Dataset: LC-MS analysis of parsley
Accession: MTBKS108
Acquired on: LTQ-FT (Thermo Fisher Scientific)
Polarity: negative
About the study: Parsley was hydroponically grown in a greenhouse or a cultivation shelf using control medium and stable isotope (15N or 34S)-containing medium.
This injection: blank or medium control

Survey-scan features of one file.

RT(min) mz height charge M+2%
81.94 526.2098 2.0e3 - -
81.94 480.4572 9.8e2 - -
81.94 1227.7690 8.5e2 - -
81.94 381.0458 7.5e2 - -
81.94 442.0178 7.5e2 - -
81.99 480.4303 1.3e3 - -
82.10 526.1946 2.2e3 - -
82.10 442.0068 9.9e2 - -
82.10 409.2654 9.1e2 - -
82.10 526.2183 7.4e2 - -
82.14 315.2544 1.6e3 - -
82.19 581.5841 2.2e3 - -
82.19 480.4405 1.5e3 - -
82.19 636.4960 1.2e3 - -
82.19 552.5043 1.0e3 - -
82.19 637.4994 9.0e2 - -
82.19 490.3754 7.1e2 - -
82.24 313.2388 1.2e3 - -
82.30 526.1679 1.8e3 - -
82.30 467.2328 8.6e2 - -
82.30 480.4217 7.3e2 - -
82.35 581.5669 1.9e3 - -
82.35 736.6492 1.6e3 - -
82.35 613.8752 1.5e3 - -
82.35 441.9938 8.9e2 - -
82.40 451.3546 1.6e3 - -
82.45 251.0718 2.4e3 - -
82.45 485.2740 1.1e3 - -
82.45 574.9644 7.7e2 - -
82.50 526.2148 2.3e3 - -
82.50 1105.0197 1.4e3 - -
82.56 480.4599 1.6e3 - -
82.56 442.0231 1.2e3 - -
82.66 581.6076 2.3e3 - -
82.66 650.0304 2.1e3 - -
82.66 613.9167 1.6e3 - -
82.66 409.2824 1.0e3 - -
82.66 429.2136 7.8e2 - -
82.66 281.0705 7.3e2 - -
82.71 1104.9888 1.4e3 - -
82.77 526.2068 2.0e3 - -
82.77 492.1273 1.3e3 - -
82.77 403.2527 7.2e2 - -
82.82 581.5880 2.6e3 - -
82.82 526.1986 2.5e3 - -
82.82 650.0078 2.3e3 - -
82.82 613.8968 1.9e3 - -
82.82 480.4413 1.8e3 - -
82.82 1381.2203 1.7e3 - -
82.82 552.5111 1.6e3 - -
82.82 690.6328 1.6e3 - -
82.82 850.0008 1.3e3 - -
82.82 529.3864 1.3e3 - -
82.82 1004.5390 1.1e3 - -
82.82 409.2689 9.0e2 - -
82.82 502.2813 8.4e2 - -
82.82 920.8310 7.7e2 - -
82.87 581.5806 2.1e3 - -
82.87 649.9993 2.1e3 - -
82.87 613.8896 1.5e3 - -
82.87 690.6221 1.3e3 - -
82.87 1227.7587 1.0e3 - -
82.92 1348.9369 8.6e2 - -
82.98 805.5088 1.3e3 - -
82.98 409.2729 8.4e2 - -
82.98 1129.4172 7.6e2 - -
82.98 518.0941 7.2e2 - -
82.98 356.4647 7.0e2 - -
83.03 526.1901 1.7e3 - -
83.03 649.9866 1.6e3 - -
83.03 581.5701 1.5e3 - -
83.08 480.4460 1.5e3 - -
83.08 285.2075 1.4e3 - -
83.13 312.1723 8.0e2 - -
83.18 375.2940 1.3e3 - -
83.18 408.2687 8.7e2 - -
83.23 613.9079 1.6e3 - -
83.23 315.2544 7.2e2 - -
83.28 636.4960 9.0e2 - -
83.33 650.0371 1.5e3 - -
83.44 492.1275 1.4e3 - -
83.44 490.1303 1.2e3 - -
83.44 1078.7678 9.3e2 - -
83.44 480.4685 7.2e2 - -
83.49 526.2094 2.1e3 - -
83.49 794.4758 1.4e3 - -
83.49 442.0173 1.1e3 - -
83.49 1089.7995 1.1e3 - -
83.49 409.2778 8.4e2 - -
83.49 502.2942 8.4e2 - -
83.49 563.3073 7.1e2 - -
83.54 650.0265 2.1e3 - -
83.54 380.9770 1.5e3 - -
83.54 480.4537 1.4e3 - -
83.54 789.3101 7.7e2 - -
83.65 330.9802 1.4e3 - -
83.65 1105.0199 1.2e3 - -
83.70 581.6114 2.0e3 - -
83.70 526.2184 1.9e3 - -
83.70 1381.2601 1.5e3 - -
